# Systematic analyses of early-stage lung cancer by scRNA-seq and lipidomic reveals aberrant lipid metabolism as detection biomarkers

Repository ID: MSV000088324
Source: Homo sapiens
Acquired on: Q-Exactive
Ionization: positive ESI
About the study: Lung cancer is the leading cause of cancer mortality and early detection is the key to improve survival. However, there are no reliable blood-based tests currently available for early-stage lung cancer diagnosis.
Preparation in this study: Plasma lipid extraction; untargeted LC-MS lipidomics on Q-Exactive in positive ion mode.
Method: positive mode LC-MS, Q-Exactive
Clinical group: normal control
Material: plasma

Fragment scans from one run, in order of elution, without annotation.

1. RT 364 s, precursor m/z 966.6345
m/z (Th)	Relative intensity
83.0498	35
86.0972	56
91.9316	65
107.0501	21
149.0600	23
163.0395	522
163.1129	106
184.0743	212
203.1075	194
219.1023	999
219.1747	177
220.1056	73
259.1700	978
259.1976	29
260.1734	79
267.1232	25
338.1732	25
486.2277	79
541.2822	25
542.2889	28
689.3338	32
745.3950	71
764.4037	57
820.4735	37
903.5960	22

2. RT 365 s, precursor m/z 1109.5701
m/z (Th)	Relative intensity
84.0398	42
86.0974	89
91.9322	65
93.9057	38
98.9630	41
125.0002	58
168.9221	51
184.0742	999
198.0896	64
203.8344	52
574.7874	49
597.6122	51
1109.5667	969

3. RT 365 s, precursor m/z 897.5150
m/z (Th)	Relative intensity
86.0971	202
91.9327	213
125.0001	183
184.0741	874
190.1842	63
195.9060	58
219.1752	60
268.0329	57
425.2126	60
430.8602	69
570.9194	64
897.5146	999

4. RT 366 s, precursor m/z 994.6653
m/z (Th)	Relative intensity
86.0971	189
91.9325	75
125.0006	56
149.8207	31
163.0399	264
177.7998	37
184.0739	999
185.0785	42
219.1024	299
219.1751	141
242.9477	32
259.1708	433
288.9424	34
769.7877	43
917.7048	43
920.5766	128

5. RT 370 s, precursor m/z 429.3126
m/z (Th)	Relative intensity
57.0708	30
59.0614	50
71.0864	29
81.0705	35
85.1018	30
91.9285	30
98.0974	75
156.1389	68
174.1493	223
297.2802	90
338.3423	26
376.3196	70
377.3226	69
390.3356	999
391.3390	736
392.3418	192
393.3430	29
429.3137	301

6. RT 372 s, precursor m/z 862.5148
m/z (Th)	Relative intensity
60.0816	24
86.0974	153
125.0005	89
184.0741	999
862.5182	132

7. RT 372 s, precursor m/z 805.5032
m/z (Th)	Relative intensity
59.0614	37
60.0817	27
86.0973	210
91.9293	31
104.1076	39
125.0003	107
184.0741	999
491.3664	23
756.5494	25
787.5037	131

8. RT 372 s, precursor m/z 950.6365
m/z (Th)	Relative intensity
86.0972	91
91.9332	22
125.0005	37
184.0743	387
203.1071	136
259.1701	999
259.1975	33
260.1735	116

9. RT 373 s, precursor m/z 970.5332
m/z (Th)	Relative intensity
86.0973	187
91.9318	29
104.1077	25
125.0004	116
184.0740	999
185.0778	60
259.1699	25
970.5342	185

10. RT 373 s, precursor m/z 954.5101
m/z (Th)	Relative intensity
86.0974	225
91.9308	107
125.0001	108
184.0740	999
185.0770	25
757.4194	22
954.5070	165

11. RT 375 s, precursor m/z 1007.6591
m/z (Th)	Relative intensity
86.0972	259
91.9289	185
91.9348	86
125.0004	172
184.0742	999
353.3133	44
409.1363	52
910.3592	58

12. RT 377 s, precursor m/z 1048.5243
m/z (Th)	Relative intensity
86.0973	209
104.1078	45
125.0004	130
184.0741	999
185.0778	51
1048.5223	167
